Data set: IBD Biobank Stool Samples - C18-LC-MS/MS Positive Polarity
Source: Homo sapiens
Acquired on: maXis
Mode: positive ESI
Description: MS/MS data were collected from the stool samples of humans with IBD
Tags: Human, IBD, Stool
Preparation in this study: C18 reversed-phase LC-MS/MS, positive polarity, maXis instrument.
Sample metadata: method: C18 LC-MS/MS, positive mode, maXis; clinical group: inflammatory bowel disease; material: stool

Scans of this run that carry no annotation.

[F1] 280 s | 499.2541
499.2517 9
395.9749 10
314.1573 9
313.1528 17
276.1431 8
273.1259 8
230.1343 9
229.1214 9
194.1149 12
187.1054 12
185.0968 11
180.1004 12
178.0807 9
167.0915 8
160.1125 10
159.1125 29
136.0913 8
136.0734 10
128.0618 8
120.0805 100
116.0682 9
114.0924 11

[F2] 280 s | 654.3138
443.2093 16
438.2047 16
414.1563 16
348.0781 26
347.0763 100
335.2198 21
313.1974 17
284.1409 19
245.0818 16
229.1199 15
215.1349 19
201.1266 17
200.1080 19
186.1217 24
169.0951 18
156.0781 35
141.0969 16
136.0770 16
129.1019 21
121.0851 18
120.0796 20
110.0712 18

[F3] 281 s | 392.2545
364.1891 10
355.1306 10
352.6776 10
350.1896 11
331.1781 13
314.0071 10
309.1537 11
306.0623 16
275.1660 10
269.0803 16
266.9845 11
235.1731 13
234.1121 10
233.1671 36
199.1804 13
182.1151 12
175.0760 12
162.1649 14
136.0805 10
121.0854 17
120.0788 100
100.0766 10

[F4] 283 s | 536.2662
498.2206 15
447.2543 16
446.2536 60
428.2485 17
279.1093 24
268.1210 18
261.1538 21
252.1180 18
251.1154 100
248.1520 29
245.1265 18
217.1172 16
217.0791 16
206.0959 73
194.0550 18
177.0941 19
175.1036 18
147.1027 20
130.0848 20
129.0991 21
121.0772 18
120.0766 56

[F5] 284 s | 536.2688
446.2533 54
397.2142 22
318.1378 17
265.1791 18
252.1187 20
251.1143 100
248.1563 33
243.1188 17
230.1420 26
227.1056 22
206.0942 24
187.0980 22
181.0981 26
171.1148 25
168.1021 21
147.1132 30
145.0560 20
143.1162 18
136.0765 18
129.0981 33
120.0790 60
104.0515 41

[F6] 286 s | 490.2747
391.2006 25
316.1447 19
277.1180 19
246.1477 19
244.1322 28
233.1636 32
205.1181 49
201.1195 19
197.1596 18
180.1026 19
174.1321 25
173.1277 100
169.1305 18
166.0822 18
155.1171 18
155.0877 18
136.0770 19
130.0600 19
129.1014 34
119.0501 19
118.0843 30
110.0712 18

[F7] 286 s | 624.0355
624.0361 5
622.0282 100
558.0141 6
541.0096 2
540.0051 12
477.9867 7
475.9916 4
455.9873 3
415.9696 3
393.9707 4

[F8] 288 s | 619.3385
558.0146 46
541.0170 9
540.0059 100
478.9966 11
477.9890 41
475.9916 16
457.9804 13
455.9827 40
415.9678 25
415.2592 10
413.9763 22
395.9623 9
393.9694 34
353.9539 12
351.9600 14
333.9494 10
331.9571 27
329.9579 13
311.9384 12
289.9442 9
284.1546 10
269.9359 13

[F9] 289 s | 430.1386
430.1370 17
332.0420 17
308.1656 31
300.0929 22
289.1242 22
280.0754 24
253.1187 17
246.0722 18
237.0845 17
236.0853 80
234.0722 33
219.0582 69
218.0727 19
201.1160 22
191.0597 26
191.0298 29
177.0486 100
173.1176 19
165.0150 26
159.0833 24
130.0660 26
120.0782 40

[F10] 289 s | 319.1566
300.1629 11
259.1367 11
258.1416 11
258.1091 12
245.0761 10
229.1193 11
220.0935 10
213.0865 13
194.0743 52
186.0912 14
186.0478 11
177.0769 19
176.0644 26
166.0818 66
165.0923 10
149.0743 15
148.0696 100
135.0086 10
134.0574 28
117.0524 10
109.1017 11
91.0509 10

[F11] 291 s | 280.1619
278.1858 8
262.1531 9
231.1085 57
229.0938 15
217.0910 22
216.0862 100
215.0793 77
206.1015 8
205.0946 27
204.0878 11
203.0793 9
193.1000 9
191.0780 27
190.0687 8
189.0636 8
179.0757 8
165.0514 8
153.0654 10
149.0173 13
136.1148 8
121.0929 9
115.0502 9

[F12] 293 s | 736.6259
734.3299 22
688.8723 23
629.3415 41
628.3402 41
531.2961 48
463.2623 23
361.1949 21
338.2331 20
314.6694 41
282.1741 24
240.1326 22
226.1128 21
215.1108 22
187.1052 26
175.1191 35
169.1324 23
159.0827 21
158.0913 22
157.0970 21
136.0747 100
129.0997 41
104.0546 22

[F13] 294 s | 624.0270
624.0342 4
622.0298 100
558.0180 5
541.0026 2
540.0058 16
477.9880 8
475.9924 3
455.9912 4
415.9720 2
413.9793 3
393.9713 4

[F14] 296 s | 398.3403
398.3401 100
384.1543 11
369.9701 13
341.1254 15
277.9625 13
275.1363 16
275.0901 16
273.1497 16
273.1107 12
259.1376 14
257.1926 13
253.0651 13
246.0908 12
240.1064 17
210.0628 12
186.0980 11
167.1331 12
152.9935 11
133.9701 11
115.9595 17
110.0616 11
98.9751 11

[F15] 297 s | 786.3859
786.3876 100
771.6276 10
770.3692 13
653.1361 11
640.3266 11
621.2474 10
601.2144 13
540.7194 10
507.2538 11
439.2450 13
404.2290 11
398.3299 17
341.2020 11
311.1615 10
242.1372 10
237.1189 10
228.1201 11
226.1115 17
211.1394 13
183.0614 11
141.0950 12
136.0713 15

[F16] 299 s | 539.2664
516.3078 22
515.3084 28
486.2136 25
414.1998 26
384.2002 23
309.0890 23
271.0384 24
238.1093 22
211.1338 21
187.0942 32
186.1119 43
180.0921 23
175.1127 40
170.0514 38
159.1040 100
159.0817 74
137.0728 23
136.0767 26
132.0772 26
130.0617 30
129.0989 26
110.0629 26

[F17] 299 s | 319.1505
291.1584 9
197.1171 7
196.9386 6
194.0724 50
184.1327 7
177.0790 12
176.0637 16
172.9473 7
166.0772 41
151.1166 7
149.0731 11
148.0691 100
136.0647 9
135.0589 15
134.0553 24
126.0007 8
124.0657 18
122.9769 7
107.0693 10
106.0581 6
105.0603 11
102.0385 7

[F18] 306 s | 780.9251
681.3804 15
526.2525 14
491.2553 13
490.2445 17
411.2409 17
384.1815 17
366.1735 13
345.1704 16
344.1472 15
330.1311 15
312.1259 13
298.1772 23
260.1898 15
223.1454 14
219.1096 22
203.0945 14
202.1219 13
201.1220 32
184.0749 13
173.1269 100
143.1186 17
129.0995 18

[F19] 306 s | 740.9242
569.9920 60
525.2937 76
502.7667 57
498.1909 56
436.2139 100
420.3076 58
397.2417 60
382.1470 58
305.1484 76
301.1654 56
300.1657 77
287.1455 89
273.1212 79
272.1346 66
245.1067 69
237.0976 74
229.1403 56
227.1018 57
199.0730 81
189.0854 77
173.1379 56
120.0825 80

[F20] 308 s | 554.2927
390.2146 14
389.2051 13
297.1732 12
277.1262 14
276.1374 60
247.1417 12
243.1249 14
242.0780 15
215.1400 24
197.1302 13
197.1059 14
186.0880 15
166.0825 30
165.1022 60
159.0945 20
156.0621 13
154.0592 17
136.0740 15
130.0592 13
120.0798 100
110.0693 14
91.0606 12

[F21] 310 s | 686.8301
684.3005 20
521.1971 20
504.3142 19
501.1855 19
487.6697 22
421.1913 28
390.1973 20
350.1812 20
349.1522 20
293.1048 32
281.1233 21
280.1341 32
279.1314 100
272.1607 22
259.1410 25
244.1315 36
242.1448 26
187.1442 19
184.0706 21
180.1009 24
159.0888 33
120.0801 46

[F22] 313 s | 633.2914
633.2849 32
510.2227 25
509.2093 74
508.2001 100
450.2000 24
437.1838 16
436.1882 16
380.1633 15
352.1960 15
342.1666 19
239.1093 20
228.1310 16
213.1508 18
199.1772 17
187.1043 20
185.0939 19
173.1279 17
169.0953 15
132.0946 18
129.0991 19
129.0623 17
120.0773 18

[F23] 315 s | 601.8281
489.2624 7
459.2670 7
360.1982 9
358.2108 16
261.1520 6
245.1288 31
244.1269 17
230.1588 19
229.1538 100
229.1103 8
226.1175 11
225.1227 7
217.1302 16
215.1356 23
197.1266 7
187.1414 6
183.1499 9
159.0924 6
152.1408 6
130.1042 7
129.1012 13
104.0513 7

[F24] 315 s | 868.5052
868.5058 100
763.1830 3
676.9094 3
666.2722 3
636.7404 3
570.2052 3
538.1550 5
532.3101 3
462.2474 3
372.1335 3
357.0888 3
313.0836 3
300.1483 3
287.1340 3
272.1278 3
252.0765 3
226.1592 5
197.1227 4
193.0859 3
171.0725 5
127.0346 3
126.0654 3

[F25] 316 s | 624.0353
624.0342 3
622.0296 100
558.0140 7
541.0111 3
540.0065 18
477.9875 6
475.9888 5
455.9849 3
413.9764 3
393.9688 4
351.9583 3
331.9519 3

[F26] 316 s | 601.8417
566.2466 12
524.3077 12
407.2724 10
374.1900 9
358.2227 29
337.2082 11
319.2062 10
281.1750 15
245.1344 31
244.1304 20
230.1618 22
229.1582 100
229.1215 11
217.1378 11
216.1434 11
215.1404 18
197.1622 22
197.1352 23
183.1528 11
136.0782 10
129.1063 17
120.0789 10

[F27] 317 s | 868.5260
868.5247 100
861.6413 6
773.7681 6
597.3688 7
504.5623 7
477.4927 6
473.0941 6
420.1859 6
400.2268 7
362.2081 6
330.2128 6
313.1665 6
309.1806 7
301.1556 6
261.1695 6
226.1716 8
212.1063 7
204.0958 8
173.0918 6
170.2061 6
126.0604 8
120.0805 7

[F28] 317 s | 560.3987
560.4045 100
495.0428 12
470.1673 11
462.2317 12
376.2161 12
375.3657 12
357.1903 15
349.1828 13
331.1772 12
273.1807 12
263.1444 61
218.9934 11
217.1365 11
215.1381 16
183.1239 11
180.1042 13
166.0899 16
163.1138 12
157.1374 19
134.0996 11
130.0585 13
120.0831 12

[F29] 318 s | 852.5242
852.5284 100
819.8616 3
706.9966 4
688.6137 3
643.9988 3
640.7966 3
531.2612 3
520.6125 3
475.2571 3
425.1254 3
401.1887 3
393.2001 3
320.1613 3
200.1016 3
187.1422 4
187.1096 3
171.0549 3
161.1443 3
161.0964 5
136.0759 4
133.0915 4
131.0871 3

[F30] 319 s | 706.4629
706.4651 100
681.8234 1
572.1874 1
511.1990 1
456.4324 1
440.6754 1
420.1237 1
401.2620 1
398.3383 1
378.2200 1
378.1388 1
361.8063 1
301.1672 1
274.1283 1
256.1243 1
244.1319 1
224.1470 1
198.1276 1
143.1220 1
136.0846 1
129.1063 1
98.0979 1

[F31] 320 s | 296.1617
285.1599 94
283.1419 25
282.1384 36
271.1376 30
270.1365 37
269.1261 40
239.1503 16
227.1406 17
226.1439 20
225.1364 37
224.1304 21
212.1282 29
211.1210 82
210.1103 17
166.0880 20
164.0697 72
136.0754 58
125.0835 59
124.0755 100
110.0596 60
106.0635 17
96.0802 19

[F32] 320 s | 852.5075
852.5067 100
752.7073 22
656.6649 18
604.1237 16
566.9620 21
557.6201 16
554.5545 20
521.3164 23
452.2538 26
411.2398 19
410.1602 17
357.2363 19
343.2333 19
343.1634 21
343.1155 21
303.1615 18
215.1344 16
198.1256 17
159.1136 24
138.0579 17
136.0797 20
129.1002 23

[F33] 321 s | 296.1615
286.1640 30
285.1596 95
284.1500 26
283.1457 43
271.1379 25
270.1306 41
269.1254 30
265.1333 18
225.1376 49
224.1328 17
212.1286 19
211.1216 61
197.1017 28
180.1021 26
164.0706 45
137.0789 16
136.0749 71
126.0824 16
125.0824 52
124.0751 100
120.0837 22
110.0603 80

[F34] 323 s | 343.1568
330.1293 12
330.0669 25
329.0546 44
316.0723 13
316.0441 23
315.0419 100
314.0773 15
313.0320 16
312.0543 23
311.0455 33
301.0612 63
299.0673 13
299.0507 13
287.0487 22
285.0658 15
284.0629 59
283.0604 38
273.1618 17
255.0546 15
126.0887 24
125.0815 16
115.0524 11

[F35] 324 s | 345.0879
345.0877 84
330.0674 33
329.0568 25
317.0545 8
316.0439 13
315.0417 100
313.0571 8
312.0525 17
311.0492 33
301.0638 24
299.0485 8
287.0475 20
285.0631 12
284.0609 78
283.0517 18
270.0437 6
256.0636 9
255.0568 13
181.0099 5
153.0173 5
151.0336 6
150.0279 6

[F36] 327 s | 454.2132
454.2121 8
279.1870 17
278.1840 76
234.1301 21
233.1271 100
219.1062 3
218.1037 16
206.0977 3
205.0964 14
204.0868 5
203.0806 3
192.0847 6
191.0807 28
179.0801 9
178.0733 6
155.0816 14
129.0667 4
118.0696 3
117.0673 31
113.0205 5
105.0678 22
91.0524 5

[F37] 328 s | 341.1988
315.0416 13
299.1919 10
291.9609 9
278.0990 10
208.0092 10
201.0533 12
189.0756 9
183.1160 18
182.1124 100
180.0950 14
172.0919 9
162.0979 9
155.0795 9
149.9808 11
141.0681 14
140.1001 15
137.0212 10
136.0666 10
127.0532 21
126.0532 29
115.0590 12
114.0520 16

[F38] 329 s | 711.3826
687.3389 15
489.2888 20
410.1600 16
362.1968 15
345.2075 17
328.1753 16
326.2358 55
306.1476 16
277.1403 14
228.1666 15
227.1699 100
214.1564 17
213.1509 29
200.1796 17
199.1756 34
199.1400 16
180.1010 17
177.0941 15
169.1244 15
136.0735 16
132.0758 19
120.0792 16

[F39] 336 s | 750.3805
750.3784 100
733.3228 11
683.2907 9
659.3483 9
582.2772 9
516.2083 8
436.8366 8
417.1286 8
407.2517 8
383.6765 10
336.0687 8
330.1728 8
317.1325 8
316.1861 14
308.1420 9
279.1769 10
270.1836 8
243.1297 9
229.1593 19
203.1007 9
129.1031 11
48.9074 8

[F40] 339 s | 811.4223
637.3205 6
632.3322 7
538.3390 6
502.2535 7
470.2612 7
413.2325 6
361.0805 6
357.1703 7
300.1578 7
288.1581 13
284.2008 6
270.1486 8
242.1496 7
229.1096 7
219.1256 6
218.1229 26
217.1174 100
199.1035 8
189.0894 6
159.0837 6
143.1155 15
110.0708 6

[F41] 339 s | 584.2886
442.1139 16
440.2186 14
386.1944 15
385.2691 15
372.8773 15
357.1289 15
348.1701 18
278.1169 23
277.1132 15
269.1225 19
248.1165 16
247.1096 100
237.1463 19
220.1090 16
202.1301 16
197.1283 21
173.1272 36
153.1079 19
133.1018 15
132.0786 20
127.0223 15
120.0784 20

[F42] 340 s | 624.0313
624.0333 3
622.0284 100
558.0184 8
541.0071 2
540.0054 15
477.9868 6
475.9902 4
455.9886 3
415.9709 4
413.9789 3
393.9715 5
351.9517 3

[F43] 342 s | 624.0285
624.0301 3
622.0295 100
558.0172 5
540.0056 14
477.9900 5
475.9940 5
457.9857 2
455.9868 3
415.9716 2
413.9744 3
393.9693 4
331.9533 3
246.9175 2

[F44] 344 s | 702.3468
702.3490 100
697.7121 16
684.4136 19
644.0024 18
578.2764 47
541.2416 19
506.2420 17
457.2141 16
455.2051 41
454.1952 76
438.1768 19
437.1714 49
401.1534 19
262.1157 22
229.1222 28
217.1169 49
213.1627 17
197.1285 27
186.1244 25
180.1083 22
136.0743 24
129.1000 32

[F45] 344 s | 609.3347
607.3553 18
440.1958 12
434.0700 12
409.2094 12
385.2149 17
355.1196 13
326.1369 15
304.1727 16
303.1694 36
287.1494 12
270.1673 16
245.1188 14
243.1737 46
216.0951 12
215.1313 14
211.1462 16
194.0871 12
187.0762 13
181.1000 12
180.0993 100
144.0698 12
129.1084 15

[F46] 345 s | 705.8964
653.3015 15
644.0145 15
625.3165 20
578.2673 14
498.2813 12
454.1922 24
442.2928 18
438.1693 14
392.1982 15
358.2028 13
303.1539 14
266.1178 13
262.1208 15
230.1492 12
229.1609 12
218.1199 40
217.1187 100
199.1104 31
197.1315 13
187.1385 15
159.0903 16
120.0798 33

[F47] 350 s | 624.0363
624.0336 3
622.0287 100
558.0117 6
541.0061 3
540.0063 15
477.9879 6
475.9916 4
455.9837 3
415.9730 2
413.9791 3
393.9705 3
352.9445 2
331.9486 2
289.9466 3
125.9890 3

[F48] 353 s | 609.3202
607.3334 8
574.9222 7
444.0954 9
442.1831 8
423.1878 8
399.4357 7
380.9321 7
373.1588 8
317.1433 8
303.1648 63
301.1555 12
298.2207 7
288.1231 8
279.1363 10
243.1244 10
226.1116 8
181.1006 17
180.0975 100
173.1214 10
166.0833 8
155.0280 7
124.0723 9

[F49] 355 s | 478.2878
478.2830 52
435.1602 13
399.3472 18
398.3352 58
382.3226 11
382.1670 11
381.3911 12
381.3250 24
380.3739 12
380.3223 100
359.0269 16
358.7784 11
341.9328 12
303.0425 17
301.1476 11
238.1043 13
232.1093 11
229.1270 14
225.0712 12
199.1131 18
184.0718 14
135.0835 15

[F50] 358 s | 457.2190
397.1998 78
379.1853 100
361.1786 67
337.1778 39
319.1630 40
306.1879 37
305.1853 58
291.1723 46
281.1776 36
263.1416 36
255.1366 52
249.1251 60
245.1159 71
237.1211 60
199.1076 39
189.1245 43
185.0939 37
177.1269 38
175.1111 42
159.0786 54
147.0814 44
143.0847 36

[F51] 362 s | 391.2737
373.2649 12
356.2589 25
355.2556 100
337.2433 23
319.2374 16
261.1772 13
241.1923 18
213.1581 29
207.1328 11
201.1593 12
199.1438 18
185.1270 12
173.1283 15
161.1284 17
159.1134 20
157.0984 11
147.1135 27
145.0977 26
135.1146 13
133.0981 25
119.0833 18
105.0681 16

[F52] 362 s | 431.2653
431.2682 100
429.2453 13
401.8422 11
355.2493 18
337.2398 10
309.1182 10
307.1317 10
297.8977 11
279.1746 10
273.2087 16
240.1078 10
226.0439 12
217.0912 11
180.0972 17
177.9934 12
177.0532 10
162.1025 13
161.0749 11
147.0838 10
146.0233 11
139.0603 13
121.0913 10

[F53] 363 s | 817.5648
412.2762 2
392.2686 2
391.2759 7
375.2703 3
374.2683 15
373.2655 47
357.2622 5
356.2584 28
355.2557 100
338.2468 3
337.2453 10
319.2334 3
245.1422 2
241.1894 2
213.1605 3
193.1246 2
159.1107 3

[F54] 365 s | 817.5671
407.1917 5
391.2739 10
389.2647 5
374.2676 10
373.2658 58
357.2604 6
356.2565 25
355.2562 100
338.2461 4
337.2494 9
319.2382 6
289.2107 4
229.1412 4
226.1131 5
193.1167 5
181.1168 5
171.1083 4
145.0901 6
129.0984 6
120.0806 6
119.0074 4
87.9656 4

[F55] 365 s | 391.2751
356.2586 27
355.2564 100
337.2466 35
319.2343 16
261.1819 15
241.1914 20
214.1632 12
213.1588 27
207.1347 17
189.1594 12
173.1287 13
171.1120 16
161.1296 15
159.1131 15
157.0993 14
147.1149 17
145.0993 15
133.0976 16
131.0806 12
121.0972 13
107.0843 13
105.0661 19

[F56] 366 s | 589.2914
589.2939 26
467.2210 16
466.2227 42
465.2143 92
464.2085 100
463.1942 8
462.1896 14
447.2037 15
422.2368 7
421.2277 26
406.2007 27
405.1982 12
393.1923 9
392.1862 17
348.1999 33
347.1993 8
346.1861 38
343.1592 16
333.1804 8
301.1500 17
300.1372 7
299.1348 20

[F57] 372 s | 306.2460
306.2450 100
240.1535 11
236.1198 11
221.1331 11
193.0062 12
186.1424 11
186.1180 11
183.0152 12
180.1044 14
171.0594 12
170.0706 12
167.9771 11
151.0792 11
149.0567 11
139.1216 13
132.1289 15
131.0913 13
128.0728 11
125.1024 12
123.9893 14
123.0107 12
102.1068 15

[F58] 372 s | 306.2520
306.2532 100
277.1080 9
273.1252 9
225.1040 10
213.1196 11
201.0197 10
200.1095 10
196.8674 9
188.1145 10
179.1161 10
170.1281 10
170.0789 9
169.0564 11
153.0282 11
143.0934 11
137.0802 10
130.9913 9
129.0692 9
119.0939 10
113.0277 9
103.9873 11
95.0831 9

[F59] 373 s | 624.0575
624.0551 3
622.0513 100
558.0318 5
540.0241 13
478.0060 4
476.0068 6
456.0069 4
415.9919 4
393.9818 4
331.9629 4
289.9539 2

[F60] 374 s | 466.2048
466.2056 100
451.1778 18
406.1914 35
404.1576 16
392.1573 22
391.1582 22
390.1698 20
331.1306 37
316.1548 16
313.0697 16
304.1197 27
297.1183 28
287.1285 23
285.1238 39
271.1212 26
257.1432 19
243.8927 16
239.1192 20
230.1356 16
225.1053 20
163.0912 22
95.0642 16
